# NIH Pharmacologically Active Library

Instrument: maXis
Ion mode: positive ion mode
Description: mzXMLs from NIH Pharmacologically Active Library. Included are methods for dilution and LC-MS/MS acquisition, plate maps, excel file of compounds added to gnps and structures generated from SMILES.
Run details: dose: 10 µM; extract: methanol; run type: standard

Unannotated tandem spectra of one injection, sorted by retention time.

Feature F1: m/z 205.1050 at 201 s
127.053 33
128.065 18
165.070 24
176.060 25
178.077 41
179.082 23
189.070 65
190.077 57
202.079 100
203.084 91

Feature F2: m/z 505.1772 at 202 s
205.101 41
209.995 100
211.997 57
219.991 37
220.115 43
284.052 53
302.059 85
304.058 64
312.051 61
505.172 49

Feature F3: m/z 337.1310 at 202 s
85.069 14
106.067 16
114.039 14
143.094 19
190.075 22
203.082 15
205.101 100
206.103 32
222.128 68
230.135 14

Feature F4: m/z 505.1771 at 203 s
201.927 20
205.100 22
209.998 38
219.994 39
220.110 23
284.049 30
302.058 100
304.056 38
312.052 38
314.054 45

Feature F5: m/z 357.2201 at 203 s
115.040 52
143.095 100
145.048 54
159.062 45
169.098 24
194.105 27
202.107 46
223.011 24
223.097 26
232.875 25

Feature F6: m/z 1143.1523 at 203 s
127.041 29
205.102 72
222.128 100
223.130 54
295.233 25
411.387 19
458.553 17
713.905 24
794.940 18
839.278 19

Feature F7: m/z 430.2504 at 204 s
83.051 9
103.969 8
115.041 17
123.118 16
143.091 8
159.066 31
203.196 9
216.122 100
217.127 17
242.140 18

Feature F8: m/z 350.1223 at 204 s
46.951 10
106.068 8
114.038 62
123.118 14
142.033 12
159.859 8
160.042 100
161.047 12
162.039 12
191.077 9

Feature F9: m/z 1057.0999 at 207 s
139.907 41
497.011 49
593.023 43
723.611 41
727.846 40
883.049 40
943.996 100
944.956 74
950.053 52
951.029 45

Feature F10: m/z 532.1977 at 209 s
125.111 42
147.080 100
148.089 49
175.087 29
220.111 28
230.769 30
248.198 81
256.008 29
268.183 34
277.192 45

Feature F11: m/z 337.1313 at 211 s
106.065 100
114.036 51
115.022 43
132.080 31
141.066 23
146.064 46
148.103 30
154.013 26
160.045 34
194.096 27

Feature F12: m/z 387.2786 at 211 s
106.072 23
109.919 28
115.033 21
178.117 33
190.899 28
204.990 24
205.132 100
206.132 35
220.909 22
313.217 27

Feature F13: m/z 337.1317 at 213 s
106.065 90
114.037 61
128.054 35
132.081 31
146.062 28
147.091 20
160.042 100
174.064 34
175.085 21
261.107 22

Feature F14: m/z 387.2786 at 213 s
137.841 10
148.091 11
165.090 18
178.120 22
179.121 11
198.157 10
205.098 11
205.132 100
206.138 17
214.933 11

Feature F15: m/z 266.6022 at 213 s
88.860 33
105.064 26
116.135 28
117.074 30
136.081 49
146.092 27
158.977 100
160.980 29
174.092 31
217.137 29

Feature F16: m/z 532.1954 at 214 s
125.106 66
160.971 87
177.102 100
192.103 64
202.147 57
217.135 64
219.149 65
224.762 57
235.147 80
277.194 92

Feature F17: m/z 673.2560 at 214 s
106.067 58
128.050 36
174.058 92
175.063 47
201.064 57
306.118 42
307.116 100
324.141 61
333.088 69
383.163 37

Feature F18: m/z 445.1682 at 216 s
201.054 25
252.052 26
267.066 35
269.089 27
321.075 40
339.089 34
392.108 23
412.446 23
428.132 100
429.134 26

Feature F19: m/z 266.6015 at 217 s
119.077 36
120.083 49
131.050 34
132.087 32
146.097 49
158.977 100
160.973 32
177.109 41
179.111 37
217.128 51

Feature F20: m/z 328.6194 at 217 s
128.998 82
145.070 80
170.959 96
189.976 96
201.051 73
215.882 78
226.119 100
232.930 87
245.145 87
269.920 73

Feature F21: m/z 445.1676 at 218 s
106.066 28
154.043 22
191.083 28
201.057 53
267.065 60
269.076 34
321.071 35
339.084 29
410.119 22
428.135 100

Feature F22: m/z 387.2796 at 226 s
68.060 6
164.209 6
176.108 6
178.119 26
179.125 7
196.131 6
202.991 5
205.132 100
206.134 17
207.135 9

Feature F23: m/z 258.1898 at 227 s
121.066 21
147.081 61
158.071 15
159.078 27
171.080 100
173.097 32
198.103 21
213.128 98
215.141 52
258.186 31

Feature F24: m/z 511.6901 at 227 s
106.066 54
134.068 49
146.066 52
160.040 100
169.080 42
187.087 40
191.080 52
284.871 44
324.139 67
357.859 41

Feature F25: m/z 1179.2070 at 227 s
132.897 14
135.829 14
216.133 15
255.998 13
258.139 18
258.185 100
259.190 25
498.089 13
854.603 13
857.247 17

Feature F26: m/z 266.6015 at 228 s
118.066 62
120.080 30
134.097 38
135.070 32
136.077 30
146.096 93
158.975 100
160.971 52
162.094 41
177.104 42

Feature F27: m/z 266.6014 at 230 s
95.072 60
132.081 34
136.075 46
146.097 72
148.073 36
158.977 100
160.973 78
174.091 91
177.100 75
192.105 52

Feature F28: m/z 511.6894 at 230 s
106.067 69
132.086 29
146.060 46
160.045 100
174.056 43
239.054 28
259.074 40
279.118 46
310.872 32
333.097 59

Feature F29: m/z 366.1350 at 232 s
106.066 100
114.039 97
118.066 29
142.033 29
160.043 87
161.046 35
173.071 30
189.073 30
201.064 54
259.071 30

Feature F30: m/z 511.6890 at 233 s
106.065 39
114.040 30
146.061 39
158.063 36
160.042 100
162.035 26
174.061 27
175.084 29
191.082 24
307.113 29
